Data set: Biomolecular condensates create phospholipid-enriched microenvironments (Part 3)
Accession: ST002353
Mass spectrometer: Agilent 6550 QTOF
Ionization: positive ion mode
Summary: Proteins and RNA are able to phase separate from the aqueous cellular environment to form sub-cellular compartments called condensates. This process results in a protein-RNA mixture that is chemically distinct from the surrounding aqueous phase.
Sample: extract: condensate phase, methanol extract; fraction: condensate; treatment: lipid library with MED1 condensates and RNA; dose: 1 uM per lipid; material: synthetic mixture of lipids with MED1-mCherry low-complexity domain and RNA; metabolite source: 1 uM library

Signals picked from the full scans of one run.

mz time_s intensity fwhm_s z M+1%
89.070 482 2.2e4 58 - -
711.506 485 2.5e4 11 2 76
301.141 486 1.4e4 5 - -
144.066 487 2.4e4 17 - -
122.095 488 1.9e4 43 - -
226.180 488 1.2e4 12 - -
116.107 489 3.1e4 54 - -
230.064 490 4.7e4 21 - -
226.129 490 2.0e4 12 - -
426.287 490 1.1e4 8 - -
121.051 491 2.3e4 68 - -
368.254 491 1.1e4 5 - -
250.144 491 1.0e4 4 - -
747.535 492 3.9e4 13 2 88
307.200 492 1.3e4 48 - -
335.232 494 1.2e4 32 - -
393.057 495 1.2e4 27 - -
652.412 496 4.4e4 13 1 33
203.106 496 1.7e4 63 - -
338.233 496 1.3e4 42 - -
240.232 497 1.8e4 8 - -
267.124 497 1.4e4 36 - -
313.236 498 1.4e4 40 - -
399.107 498 1.1e4 27 - -
191.105 498 1.1e4 25 - -
285.206 499 1.3e4 34 - -
271.226 499 1.1e4 23 - -
281.138 499 1.0e4 9 - -
64.015 499 9.6e3 24 - -
122.081 500 4.4e4 45 - -
309.178 500 3.2e4 13 - -
153.064 500 1.9e4 28 - -
309.205 500 1.8e4 40 - -
161.096 500 1.6e4 56 - -
359.184 500 1.4e4 16 - -
250.144 500 1.0e4 23 - -
177.087 501 4.2e4 37 - -
733.519 501 1.7e4 11 2 84
314.184 501 1.7e4 10 - -
376.211 501 1.5e4 14 - -
